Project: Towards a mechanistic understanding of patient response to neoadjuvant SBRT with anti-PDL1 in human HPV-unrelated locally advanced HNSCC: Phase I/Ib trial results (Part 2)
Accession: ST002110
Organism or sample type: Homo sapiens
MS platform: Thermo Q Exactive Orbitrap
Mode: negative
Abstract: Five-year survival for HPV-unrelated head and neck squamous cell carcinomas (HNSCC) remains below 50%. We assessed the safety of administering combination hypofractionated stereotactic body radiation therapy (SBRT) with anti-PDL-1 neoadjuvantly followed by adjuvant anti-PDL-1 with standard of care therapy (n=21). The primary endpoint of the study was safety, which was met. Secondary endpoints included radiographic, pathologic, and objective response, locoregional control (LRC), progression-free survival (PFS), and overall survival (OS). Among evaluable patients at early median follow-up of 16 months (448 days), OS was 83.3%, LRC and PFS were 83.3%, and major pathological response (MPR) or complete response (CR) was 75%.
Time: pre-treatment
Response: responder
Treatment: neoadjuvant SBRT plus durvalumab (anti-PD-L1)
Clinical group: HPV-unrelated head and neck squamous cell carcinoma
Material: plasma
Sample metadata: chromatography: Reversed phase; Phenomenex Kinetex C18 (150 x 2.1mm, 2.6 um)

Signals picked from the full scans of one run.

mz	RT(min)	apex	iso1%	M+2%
143.024	3.68	4.7e4	-	-
185.010	3.68	2.8e4	-	-
194.021	3.68	2.6e4	-	-
209.046	3.68	2.5e4	-	-
293.127	3.68	2.4e4	-	-
205.026	3.68	2.3e4	-	-
114.008	3.69	1.1e5	-	-
127.016	3.69	3.7e4	-	-
247.073	3.69	3.4e4	-	-
232.037	3.69	3.1e4	-	-
193.051	3.69	2.9e4	-	-
168.019	3.69	2.7e4	-	-
134.018	3.69	2.7e4	-	-
277.095	3.69	2.7e4	-	-
247.048	3.69	2.5e4	-	-
236.057	3.69	2.5e4	-	-
143.043	3.69	2.4e4	-	-
186.053	3.69	2.1e4	-	-
238.073	3.69	2.0e4	-	-
266.116	3.69	5.4e4	-	-
278.079	3.69	2.8e4	-	-
197.065	3.69	2.4e4	-	-
211.049	3.69	2.1e4	-	-
139.014	3.69	2.0e4	-	-
235.037	3.70	2.9e4	-	-
226.037	3.71	3.7e4	-	-
145.022	3.71	3.0e4	-	-
127.016	3.71	2.6e4	-	-
164.057	3.71	2.5e4	-	-
289.096	3.71	2.5e4	-	-
249.064	3.71	2.4e4	-	-
94.028	3.71	2.2e4	-	-
567.535	3.72	2.0e5	34	-
613.559	3.72	8.1e4	-	-
319.241	3.72	6.5e4	-	-
445.371	3.72	4.8e4	-	-
379.252	3.72	1.9e5	19	-
329.270	3.72	1.8e5	25	-
802.597	3.73	1.8e4	-	-
309.280	3.76	1.2e5	27	-
636.261	3.76	7.3e4	41	-
478.294	3.77	2.0e5	29	-
818.591	3.77	1.9e5	43	11
519.391	3.77	1.9e5	33	-
826.561	3.77	1.6e5	48	-
476.278	3.77	1.6e5	23	-
747.567	3.77	1.6e5	44	-
646.334	3.77	1.5e5	-	-
88.003	3.77	1.4e5	-	-
830.592	3.77	1.3e5	62	25
660.350	3.77	1.3e5	-	-
102.955	3.77	1.3e5	-	-
452.278	3.77	1.3e5	-	-
632.318	3.77	1.3e5	-	-
868.607	3.77	1.2e5	63	-
351.203	3.77	1.1e5	-	-
504.308	3.77	1.1e5	-	-
134.046	3.77	1.0e5	-	-
285.083	3.77	1.0e5	-	-
885.550	3.77	8.5e4	45	-
552.331	3.77	8.5e4	28	-
871.691	3.77	8.2e4	49	-
854.592	3.77	7.4e4	56	-
828.575	3.77	6.8e4	50	-
602.347	3.77	6.7e4	39	-
759.567	3.77	6.1e4	42	-
866.592	3.77	5.8e4	61	-
116.034	3.77	5.6e4	-	-
588.330	3.77	4.9e4	-	-
869.675	3.77	4.5e4	52	-
789.613	3.77	4.2e4	-	-
365.218	3.77	4.2e4	-	-
864.576	3.77	4.2e4	66	-
215.032	3.77	4.1e4	-	-
480.311	3.77	4.1e4	-	-
843.659	3.77	4.0e4	-	-
305.198	3.77	3.9e4	-	-
102.018	3.77	3.9e4	-	-
179.056	3.77	3.7e4	-	-
341.999	3.77	3.4e4	-	-
92.926	3.77	3.4e4	-	-
182.031	3.77	3.4e4	-	-
762.510	3.77	3.3e4	-	-
861.550	3.77	3.3e4	-	-
852.574	3.77	3.1e4	-	-
766.540	3.77	3.0e4	-	-
722.514	3.77	3.0e4	-	-
130.956	3.77	2.6e4	-	-
750.545	3.77	2.4e4	-	-
850.560	3.77	2.2e4	-	-
817.639	3.77	2.2e4	-	-
219.088	3.77	2.2e4	-	-
72.992	3.77	2.0e5	-	-
144.922	3.77	1.8e5	-	-
159.938	3.77	1.7e5	-	-
135.066	3.77	1.4e5	-	-
142.974	3.77	1.4e5	-	-
115.002	3.77	1.1e5	-	-
804.575	3.77	1.1e5	48	-
235.973	3.77	9.2e4	-	-
288.778	3.77	7.8e4	-	-
156.944	3.77	7.5e4	-	-
137.034	3.77	7.1e4	-	-
135.970	3.77	6.1e4	-	-
132.867	3.77	6.1e4	-	-
137.023	3.77	5.5e4	-	-
84.008	3.77	5.5e4	-	-
857.675	3.77	5.1e4	48	-
256.236	3.77	5.1e4	-	-
275.055	3.77	4.6e4	-	-
538.315	3.77	4.4e4	-	-
202.073	3.77	4.4e4	-	-
500.279	3.77	4.2e4	-	-
134.864	3.77	4.0e4	-	-
135.019	3.77	3.9e4	-	-
104.952	3.77	3.7e4	-	-
140.045	3.77	3.6e4	-	-
215.092	3.77	3.2e4	-	-
745.551	3.77	3.1e4	-	-
145.061	3.77	3.0e4	-	-
130.943	3.77	2.9e4	-	-
775.597	3.77	2.9e4	-	-
733.551	3.77	2.9e4	-	-
231.087	3.77	2.8e4	-	-
231.937	3.77	2.7e4	-	-
290.776	3.77	2.5e4	-	-
855.660	3.77	2.4e4	-	-
229.108	3.77	2.3e4	-	-
742.539	3.77	2.3e4	-	-
218.104	3.77	2.2e4	-	-
221.081	3.77	2.2e4	-	-
253.217	3.77	2.0e4	-	-
787.598	3.77	1.9e4	-	-
151.039	3.77	1.9e4	-	-
279.233	3.77	1.9e4	-	-
790.561	3.77	1.9e4	-	-
399.166	3.78	1.9e5	22	-
123.901	3.78	1.8e5	-	-
160.934	3.78	1.6e5	-	-
274.879	3.78	1.5e5	-	-
100.003	3.78	1.5e5	-	-
202.987	3.78	1.3e5	-	-
115.039	3.78	1.2e5	-	-
234.975	3.78	1.2e5	-	-
174.953	3.78	1.2e5	-	-
160.910	3.78	1.1e5	-	-
165.018	3.78	1.0e5	-	-
138.066	3.78	1.0e5	-	-
201.025	3.78	9.8e4	-	-
192.911	3.78	9.0e4	-	-
211.921	3.78	8.9e4	-	-
208.934	3.78	8.9e4	-	-
99.924	3.78	8.0e4	-	-
201.113	3.78	7.9e4	-	-
131.070	3.78	7.5e4	-	-
295.807	3.78	7.1e4	-	-
125.899	3.78	5.9e4	-	-
240.100	3.78	5.4e4	-	-
236.971	3.78	5.1e4	-	-
190.073	3.78	4.5e4	-	-
248.973	3.78	4.3e4	-	-
232.924	3.78	4.1e4	-	-
281.249	3.78	3.6e4	-	-
137.082	3.78	3.4e4	-	-
230.104	3.78	2.9e4	-	-
137.071	3.78	2.8e4	-	-
122.071	3.78	2.8e4	-	-
243.123	3.78	1.9e4	-	-
152.082	3.78	1.6e4	-	-
568.362	3.79	1.9e5	-	-
161.082	3.79	1.6e5	-	-
186.078	3.79	1.6e5	-	-
134.071	3.79	1.5e5	-	-
163.061	3.79	1.5e5	-	-
150.066	3.79	1.5e5	-	-
241.144	3.79	1.4e5	-	-
148.062	3.79	1.2e5	-	-
108.055	3.79	1.2e5	-	-
73.028	3.79	1.2e5	-	-
171.102	3.79	1.2e5	-	-
172.062	3.79	1.1e5	-	-
213.089	3.79	1.0e5	-	-
96.055	3.79	1.0e5	-	-
200.093	3.79	1.0e5	-	-
162.077	3.79	1.0e5	-	-
157.086	3.79	9.8e4	-	-
198.078	3.79	9.4e4	-	-
175.062	3.79	9.3e4	-	-
253.809	3.79	8.8e4	-	-
215.105	3.79	8.0e4	-	-
397.150	3.79	7.9e4	-	-
81.044	3.79	7.9e4	-	-
240.160	3.79	7.7e4	-	-
225.089	3.79	7.5e4	-	-
201.089	3.79	7.5e4	-	-
215.128	3.79	7.4e4	-	-
180.940	3.79	6.9e4	-	-
188.093	3.79	6.8e4	-	-
185.082	3.79	6.3e4	-	-
227.105	3.79	6.2e4	-	-
